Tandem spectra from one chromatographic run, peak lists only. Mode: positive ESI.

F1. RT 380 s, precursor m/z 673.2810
m/z: 198.9922 Int.: 6
m/z: 331.0860 Int.: 17
m/z: 387.1486 Int.: 20
m/z: 505.0946 Int.: 22
m/z: 561.1563 Int.: 100
m/z: 617.2196 Int.: 70
m/z: 673.2823 Int.: 13

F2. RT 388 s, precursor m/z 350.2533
m/z: 115.0937 Int.: 15
m/z: 117.0730 Int.: 4
m/z: 133.1044 Int.: 5
m/z: 143.0888 Int.: 15
m/z: 171.1199 Int.: 100
m/z: 218.1571 Int.: 8
m/z: 350.2540 Int.: 10

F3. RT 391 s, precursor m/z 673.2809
m/z: 198.9922 Int.: 7
m/z: 331.0862 Int.: 16
m/z: 387.1487 Int.: 20
m/z: 505.0946 Int.: 23
m/z: 561.1564 Int.: 100
m/z: 617.2198 Int.: 72
m/z: 673.2823 Int.: 14

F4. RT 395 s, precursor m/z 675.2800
m/z: 200.9890 Int.: 5
m/z: 333.0830 Int.: 15
m/z: 389.1461 Int.: 17
m/z: 507.0920 Int.: 21
m/z: 562.1597 Int.: 15
m/z: 563.1546 Int.: 100
m/z: 618.2227 Int.: 9
m/z: 619.2178 Int.: 73
m/z: 675.2811 Int.: 16

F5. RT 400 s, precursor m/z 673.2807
m/z: 198.9921 Int.: 6
m/z: 331.0861 Int.: 16
m/z: 387.1486 Int.: 21
m/z: 505.0945 Int.: 22
m/z: 561.1562 Int.: 100
m/z: 617.2196 Int.: 70
m/z: 673.2820 Int.: 14

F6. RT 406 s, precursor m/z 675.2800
m/z: 200.9892 Int.: 6
m/z: 333.0833 Int.: 14
m/z: 389.1463 Int.: 18
m/z: 507.0925 Int.: 20
m/z: 562.1603 Int.: 15
m/z: 563.1551 Int.: 100
m/z: 618.2233 Int.: 10
m/z: 619.2184 Int.: 70
m/z: 675.2813 Int.: 14

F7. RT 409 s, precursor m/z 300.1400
m/z: 190.1782 Int.: 18
m/z: 240.1679 Int.: 51
m/z: 241.0105 Int.: 41
m/z: 242.2549 Int.: 22
m/z: 254.2956 Int.: 26
m/z: 264.2411 Int.: 22
m/z: 272.0591 Int.: 36
m/z: 281.2525 Int.: 18
m/z: 282.2379 Int.: 100
m/z: 283.1988 Int.: 92

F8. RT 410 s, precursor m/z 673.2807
m/z: 198.9922 Int.: 6
m/z: 331.0863 Int.: 16
m/z: 387.1489 Int.: 20
m/z: 505.0948 Int.: 23
m/z: 561.1567 Int.: 100
m/z: 617.2201 Int.: 71
m/z: 673.2827 Int.: 15

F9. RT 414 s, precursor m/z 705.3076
m/z: 189.0311 Int.: 9
m/z: 227.0468 Int.: 8
m/z: 241.0625 Int.: 6
m/z: 245.0936 Int.: 27
m/z: 293.0340 Int.: 14
m/z: 349.0963 Int.: 100
m/z: 363.1123 Int.: 5
m/z: 405.1590 Int.: 12
m/z: 419.1744 Int.: 62
m/z: 649.2447 Int.: 5

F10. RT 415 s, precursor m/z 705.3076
m/z: 349.0549 Int.: 69
m/z: 405.0938 Int.: 36
m/z: 419.1368 Int.: 82
m/z: 649.2458 Int.: 100
m/z: 661.4048 Int.: 7
m/z: 662.4399 Int.: 4
m/z: 687.5145 Int.: 6

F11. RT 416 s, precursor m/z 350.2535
m/z: 115.0936 Int.: 14
m/z: 117.0729 Int.: 4
m/z: 133.1043 Int.: 6
m/z: 143.0887 Int.: 15
m/z: 171.1198 Int.: 100
m/z: 218.1570 Int.: 8
m/z: 350.2542 Int.: 10

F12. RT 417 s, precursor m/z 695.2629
m/z: 427.1414 Int.: 5
m/z: 489.0970 Int.: 3
m/z: 639.2017 Int.: 12
m/z: 640.2053 Int.: 1
m/z: 695.2629 Int.: 100

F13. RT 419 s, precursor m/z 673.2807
m/z: 198.9923 Int.: 6
m/z: 331.0864 Int.: 16
m/z: 387.1489 Int.: 20
m/z: 505.0950 Int.: 21
m/z: 561.1568 Int.: 100
m/z: 617.2202 Int.: 69
m/z: 673.2828 Int.: 14

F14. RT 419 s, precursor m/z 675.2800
m/z: 200.9892 Int.: 5
m/z: 333.0833 Int.: 15
m/z: 389.1463 Int.: 18
m/z: 507.0923 Int.: 21
m/z: 562.1600 Int.: 16
m/z: 563.1551 Int.: 100
m/z: 618.2232 Int.: 10
m/z: 619.2184 Int.: 71
m/z: 675.2810 Int.: 14

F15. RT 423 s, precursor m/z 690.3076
m/z: 133.0858 Int.: 6
m/z: 184.0733 Int.: 34
m/z: 367.2802 Int.: 4
m/z: 432.3076 Int.: 17
m/z: 507.3398 Int.: 83
m/z: 556.3016 Int.: 9
m/z: 631.3318 Int.: 100

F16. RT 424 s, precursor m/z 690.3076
m/z: 630.2550 Int.: 6
m/z: 631.2948 Int.: 100
m/z: 647.3873 Int.: 10
m/z: 672.3745 Int.: 15
m/z: 673.3663 Int.: 18

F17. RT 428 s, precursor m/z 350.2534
m/z: 115.0936 Int.: 16
m/z: 133.1043 Int.: 6
m/z: 143.0887 Int.: 16
m/z: 171.1198 Int.: 100
m/z: 218.1570 Int.: 8
m/z: 350.2539 Int.: 10

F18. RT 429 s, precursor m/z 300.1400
m/z: 240.0922 Int.: 59
m/z: 241.1876 Int.: 28
m/z: 243.1684 Int.: 19
m/z: 255.3007 Int.: 16
m/z: 257.2144 Int.: 20
m/z: 259.0708 Int.: 23
m/z: 264.0871 Int.: 24
m/z: 271.1703 Int.: 35
m/z: 283.2859 Int.: 100
m/z: 284.0089 Int.: 15

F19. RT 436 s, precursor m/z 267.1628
m/z: 97.1304 Int.: 11
m/z: 123.1319 Int.: 10
m/z: 129.0726 Int.: 15
m/z: 169.1971 Int.: 29
m/z: 176.0958 Int.: 21
m/z: 177.2053 Int.: 21
m/z: 211.2130 Int.: 19
m/z: 231.2650 Int.: 19
m/z: 249.1476 Int.: 100
m/z: 250.2041 Int.: 13

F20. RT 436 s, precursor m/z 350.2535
m/z: 115.0937 Int.: 15
m/z: 133.1044 Int.: 6
m/z: 143.0887 Int.: 15
m/z: 171.1199 Int.: 100
m/z: 218.1571 Int.: 8
m/z: 350.2541 Int.: 10

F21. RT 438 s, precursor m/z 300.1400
m/z: 240.0634 Int.: 41
m/z: 242.1893 Int.: 17
m/z: 245.0836 Int.: 29
m/z: 253.1246 Int.: 21
m/z: 254.1967 Int.: 70
m/z: 256.2520 Int.: 36
m/z: 257.3059 Int.: 16
m/z: 282.1905 Int.: 100
m/z: 283.1825 Int.: 59
m/z: 284.2345 Int.: 18

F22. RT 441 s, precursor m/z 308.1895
m/z: 129.0499 Int.: 18
m/z: 171.1391 Int.: 26
m/z: 176.0810 Int.: 39
m/z: 218.1734 Int.: 27
m/z: 267.1487 Int.: 100
m/z: 285.1289 Int.: 13
m/z: 289.2491 Int.: 5
m/z: 290.2384 Int.: 15

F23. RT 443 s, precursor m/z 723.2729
m/z: 189.0312 Int.: 6
m/z: 245.0940 Int.: 16
m/z: 311.0004 Int.: 30
m/z: 367.0627 Int.: 100
m/z: 381.0786 Int.: 10
m/z: 423.1259 Int.: 6
m/z: 437.1410 Int.: 63
m/z: 611.1497 Int.: 6
m/z: 667.2120 Int.: 10
m/z: 723.2753 Int.: 5

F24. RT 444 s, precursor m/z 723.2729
m/z: 367.0237 Int.: 24
m/z: 423.0793 Int.: 9
m/z: 437.0906 Int.: 22
m/z: 611.1046 Int.: 5
m/z: 667.1654 Int.: 100

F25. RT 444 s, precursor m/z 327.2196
m/z: 267.1630 Int.: 100
m/z: 268.1666 Int.: 23
m/z: 285.1737 Int.: 30
m/z: 286.1771 Int.: 7

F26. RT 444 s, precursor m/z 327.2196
m/z: 267.1521 Int.: 100
m/z: 268.1383 Int.: 14
m/z: 285.0336 Int.: 11

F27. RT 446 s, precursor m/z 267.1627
m/z: 123.1614 Int.: 22
m/z: 169.0914 Int.: 11
m/z: 176.1690 Int.: 17
m/z: 177.1433 Int.: 10
m/z: 209.2320 Int.: 10
m/z: 211.1539 Int.: 15
m/z: 231.2565 Int.: 15
m/z: 235.2217 Int.: 11
m/z: 249.2076 Int.: 100
m/z: 250.1006 Int.: 10

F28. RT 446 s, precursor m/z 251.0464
m/z: 123.0187 Int.: 17
m/z: 153.1245 Int.: 15
m/z: 153.9339 Int.: 13
m/z: 191.1729 Int.: 20
m/z: 193.1270 Int.: 17
m/z: 208.1572 Int.: 16
m/z: 209.1667 Int.: 16
m/z: 215.1891 Int.: 47
m/z: 223.1429 Int.: 12
m/z: 233.1143 Int.: 100

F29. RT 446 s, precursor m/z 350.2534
m/z: 115.0937 Int.: 15
m/z: 117.0730 Int.: 5
m/z: 133.1044 Int.: 6
m/z: 143.0888 Int.: 16
m/z: 171.1199 Int.: 100
m/z: 218.1571 Int.: 8
m/z: 350.2542 Int.: 10

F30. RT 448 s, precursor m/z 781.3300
m/z: 696.2347 Int.: 7
m/z: 721.4302 Int.: 13
m/z: 722.3799 Int.: 10
m/z: 723.2842 Int.: 100
m/z: 738.4692 Int.: 10
m/z: 745.2974 Int.: 7
m/z: 763.1497 Int.: 11
m/z: 764.4614 Int.: 8

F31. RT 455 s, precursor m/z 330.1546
m/z: 101.1176 Int.: 56
m/z: 117.0515 Int.: 30
m/z: 145.1666 Int.: 34
m/z: 186.0456 Int.: 88
m/z: 207.2240 Int.: 38
m/z: 211.2113 Int.: 35
m/z: 268.3322 Int.: 84
m/z: 270.2796 Int.: 100
m/z: 312.3397 Int.: 71
m/z: 313.2845 Int.: 46

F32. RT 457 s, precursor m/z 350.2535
m/z: 115.0937 Int.: 15
m/z: 117.0729 Int.: 4
m/z: 133.1043 Int.: 6
m/z: 143.0887 Int.: 16
m/z: 171.1199 Int.: 100
m/z: 218.1571 Int.: 8
m/z: 350.2538 Int.: 10

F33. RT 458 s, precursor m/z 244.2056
m/z: 134.0602 Int.: 5
m/z: 167.0968 Int.: 9
m/z: 184.1747 Int.: 7
m/z: 185.0545 Int.: 18
m/z: 201.9832 Int.: 7
m/z: 202.9388 Int.: 8
m/z: 215.9941 Int.: 11
m/z: 216.8404 Int.: 18
m/z: 226.1972 Int.: 100
m/z: 227.2281 Int.: 42

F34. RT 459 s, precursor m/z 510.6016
m/z: 133.0841 Int.: 6
m/z: 134.0903 Int.: 5
m/z: 162.1107 Int.: 9
m/z: 163.1168 Int.: 50
m/z: 164.1230 Int.: 32
m/z: 191.0897 Int.: 40
m/z: 192.0957 Int.: 100
m/z: 193.1017 Int.: 35
m/z: 210.1286 Int.: 77

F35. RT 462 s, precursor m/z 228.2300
m/z: 102.0936 Int.: 9
m/z: 109.0817 Int.: 5
m/z: 142.1114 Int.: 5
m/z: 151.0565 Int.: 8
m/z: 169.0980 Int.: 11
m/z: 175.1467 Int.: 53
m/z: 191.7987 Int.: 8
m/z: 193.2144 Int.: 100
m/z: 210.0597 Int.: 46
m/z: 211.2344 Int.: 74

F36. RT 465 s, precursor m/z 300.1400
m/z: 109.1285 Int.: 22
m/z: 215.0878 Int.: 20
m/z: 240.1914 Int.: 71
m/z: 240.9320 Int.: 19
m/z: 257.0563 Int.: 19
m/z: 258.9902 Int.: 19
m/z: 268.2145 Int.: 38
m/z: 272.1766 Int.: 25
m/z: 282.2267 Int.: 100
m/z: 283.2807 Int.: 74

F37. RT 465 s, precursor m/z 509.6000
m/z: 133.0840 Int.: 8
m/z: 162.1106 Int.: 30
m/z: 163.1168 Int.: 57
m/z: 164.1230 Int.: 22
m/z: 190.0833 Int.: 10
m/z: 191.0896 Int.: 82
m/z: 192.0957 Int.: 100
m/z: 193.1018 Int.: 24
m/z: 209.1219 Int.: 49
m/z: 210.1286 Int.: 51

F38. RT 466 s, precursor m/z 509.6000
m/z: 162.0724 Int.: 11
m/z: 163.1111 Int.: 14
m/z: 190.1491 Int.: 5
m/z: 191.0774 Int.: 35
m/z: 192.0944 Int.: 41
m/z: 193.0885 Int.: 10
m/z: 209.0969 Int.: 68
m/z: 210.0840 Int.: 73
m/z: 490.5143 Int.: 41
m/z: 491.5644 Int.: 100

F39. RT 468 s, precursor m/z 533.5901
m/z: 233.1291 Int.: 2
m/z: 234.0689 Int.: 1
m/z: 473.2942 Int.: 1
m/z: 474.0537 Int.: 1
m/z: 475.2230 Int.: 1
m/z: 490.9811 Int.: 1
m/z: 515.2460 Int.: 6
m/z: 516.3500 Int.: 3
m/z: 524.9908 Int.: 2
m/z: 533.5854 Int.: 100

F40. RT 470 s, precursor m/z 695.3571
m/z: 636.3731 Int.: 6
m/z: 637.3433 Int.: 100
m/z: 652.4227 Int.: 7
m/z: 657.0389 Int.: 15
m/z: 659.0022 Int.: 10
m/z: 660.1280 Int.: 10
m/z: 678.3414 Int.: 9
m/z: 679.5691 Int.: 5
m/z: 686.5927 Int.: 87
m/z: 687.4415 Int.: 37

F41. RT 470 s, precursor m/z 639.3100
m/z: 393.0868 Int.: 5
m/z: 394.0901 Int.: 9
m/z: 395.0920 Int.: 7
m/z: 526.1846 Int.: 15
m/z: 527.1867 Int.: 31
m/z: 582.2465 Int.: 25
m/z: 583.2493 Int.: 100
m/z: 639.3120 Int.: 16

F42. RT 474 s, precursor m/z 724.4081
m/z: 184.0635 Int.: 15
m/z: 637.4732 Int.: 20
m/z: 638.3520 Int.: 100
m/z: 639.4352 Int.: 18
m/z: 665.5230 Int.: 18
m/z: 675.4883 Int.: 14
m/z: 678.0435 Int.: 12
m/z: 694.5296 Int.: 13
m/z: 706.6136 Int.: 17
m/z: 707.6167 Int.: 14

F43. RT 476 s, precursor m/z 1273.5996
m/z: 393.0876 Int.: 7
m/z: 469.0981 Int.: 8
m/z: 525.1762 Int.: 26
m/z: 581.2418 Int.: 100
m/z: 637.3040 Int.: 23

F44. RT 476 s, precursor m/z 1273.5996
m/z: 525.1308 Int.: 13
m/z: 581.1934 Int.: 37
m/z: 637.2635 Int.: 100

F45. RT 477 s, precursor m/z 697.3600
m/z: 637.3070 Int.: 100
m/z: 638.2989 Int.: 11
m/z: 659.2943 Int.: 48
m/z: 660.3501 Int.: 13
m/z: 688.3320 Int.: 15

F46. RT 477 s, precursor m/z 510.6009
m/z: 133.0841 Int.: 5
m/z: 134.0905 Int.: 4
m/z: 162.1107 Int.: 9
m/z: 163.1169 Int.: 48
m/z: 164.1231 Int.: 33
m/z: 184.0735 Int.: 11
m/z: 191.0897 Int.: 41
m/z: 192.0958 Int.: 100
m/z: 193.1018 Int.: 37
m/z: 210.1288 Int.: 53

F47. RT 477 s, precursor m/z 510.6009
m/z: 163.1003 Int.: 13
m/z: 184.0590 Int.: 10
m/z: 191.0970 Int.: 18
m/z: 192.0837 Int.: 39
m/z: 193.0642 Int.: 15
m/z: 209.1837 Int.: 8
m/z: 210.0800 Int.: 100
m/z: 211.0990 Int.: 8
m/z: 490.5685 Int.: 5
m/z: 492.5643 Int.: 65

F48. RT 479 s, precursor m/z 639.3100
m/z: 393.0871 Int.: 5
m/z: 394.0898 Int.: 8
m/z: 395.0913 Int.: 7
m/z: 526.1841 Int.: 15
m/z: 527.1864 Int.: 30
m/z: 582.2460 Int.: 25
m/z: 583.2488 Int.: 100
m/z: 639.3115 Int.: 15

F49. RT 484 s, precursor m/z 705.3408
m/z: 184.0520 Int.: 30
m/z: 645.2488 Int.: 52
m/z: 646.4039 Int.: 38
m/z: 647.3276 Int.: 42
m/z: 649.2658 Int.: 29
m/z: 661.5706 Int.: 54
m/z: 662.5585 Int.: 100
m/z: 687.5375 Int.: 85
m/z: 688.6430 Int.: 42
m/z: 696.7084 Int.: 29

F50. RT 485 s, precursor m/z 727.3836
m/z: 313.1226 Int.: 5
m/z: 369.1826 Int.: 33
m/z: 557.2063 Int.: 17
m/z: 613.2690 Int.: 74
m/z: 614.2720 Int.: 15
m/z: 669.3314 Int.: 100
m/z: 670.3359 Int.: 20
m/z: 727.3831 Int.: 6

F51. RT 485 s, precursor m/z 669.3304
m/z: 181.0264 Int.: 20
m/z: 283.1100 Int.: 13
m/z: 313.1205 Int.: 32
m/z: 369.1831 Int.: 100
m/z: 370.1866 Int.: 16
m/z: 557.2080 Int.: 52
m/z: 558.2106 Int.: 12
m/z: 613.2704 Int.: 87
m/z: 614.2739 Int.: 24
m/z: 669.3329 Int.: 40

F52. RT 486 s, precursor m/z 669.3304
m/z: 369.3266 Int.: 13
m/z: 557.2674 Int.: 13
m/z: 613.3870 Int.: 100

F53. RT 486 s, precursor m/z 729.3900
m/z: 369.1823 Int.: 28
m/z: 370.1858 Int.: 27
m/z: 371.1892 Int.: 9
m/z: 558.2090 Int.: 18
m/z: 613.2683 Int.: 23
m/z: 614.2717 Int.: 78
m/z: 615.2758 Int.: 43
m/z: 669.3289 Int.: 16
m/z: 670.3348 Int.: 100
m/z: 671.3386 Int.: 75

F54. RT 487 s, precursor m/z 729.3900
m/z: 669.5334 Int.: 25
m/z: 670.4183 Int.: 100
m/z: 671.3097 Int.: 29

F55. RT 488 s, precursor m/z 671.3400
m/z: 181.0261 Int.: 24
m/z: 314.1236 Int.: 24
m/z: 369.1827 Int.: 58
m/z: 370.1860 Int.: 87
m/z: 371.1885 Int.: 42
m/z: 558.2100 Int.: 49
m/z: 559.2122 Int.: 44
m/z: 614.2725 Int.: 78
m/z: 615.2758 Int.: 100
m/z: 671.3391 Int.: 57

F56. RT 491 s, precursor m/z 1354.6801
m/z: 324.8628 Int.: 8
m/z: 669.4738 Int.: 100
m/z: 686.4252 Int.: 34
m/z: 691.5025 Int.: 16
m/z: 775.5660 Int.: 25
m/z: 969.1025 Int.: 8
m/z: 1021.0192 Int.: 26
m/z: 1076.7546 Int.: 9
m/z: 1092.1323 Int.: 10
m/z: 1297.3130 Int.: 15

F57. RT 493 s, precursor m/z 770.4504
m/z: 669.2963 Int.: 100

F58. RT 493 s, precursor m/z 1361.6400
m/z: 288.8934 Int.: 5
m/z: 302.3014 Int.: 5
m/z: 471.0026 Int.: 5
m/z: 557.1954 Int.: 6
m/z: 583.1404 Int.: 5
m/z: 691.3129 Int.: 66
m/z: 692.3165 Int.: 100
m/z: 693.3213 Int.: 66
m/z: 993.4606 Int.: 9
m/z: 1279.1416 Int.: 5

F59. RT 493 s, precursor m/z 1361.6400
m/z: 691.3301 Int.: 65
m/z: 692.3071 Int.: 100
m/z: 693.2761 Int.: 62

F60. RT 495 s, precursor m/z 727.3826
m/z: 170.9884 Int.: 4
m/z: 177.0255 Int.: 4
m/z: 369.1813 Int.: 29
m/z: 557.2061 Int.: 24
m/z: 599.2430 Int.: 5
m/z: 613.2678 Int.: 81
m/z: 669.3302 Int.: 100
m/z: 727.3928 Int.: 7

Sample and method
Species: Homo sapiens
Acquired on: LTQ Velos ETD
Run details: material: cerebrospinal fluid; method: lipidomics LC-MS/MS positive mode; clinical group: reference population (no known metabolic disease)
Dataset: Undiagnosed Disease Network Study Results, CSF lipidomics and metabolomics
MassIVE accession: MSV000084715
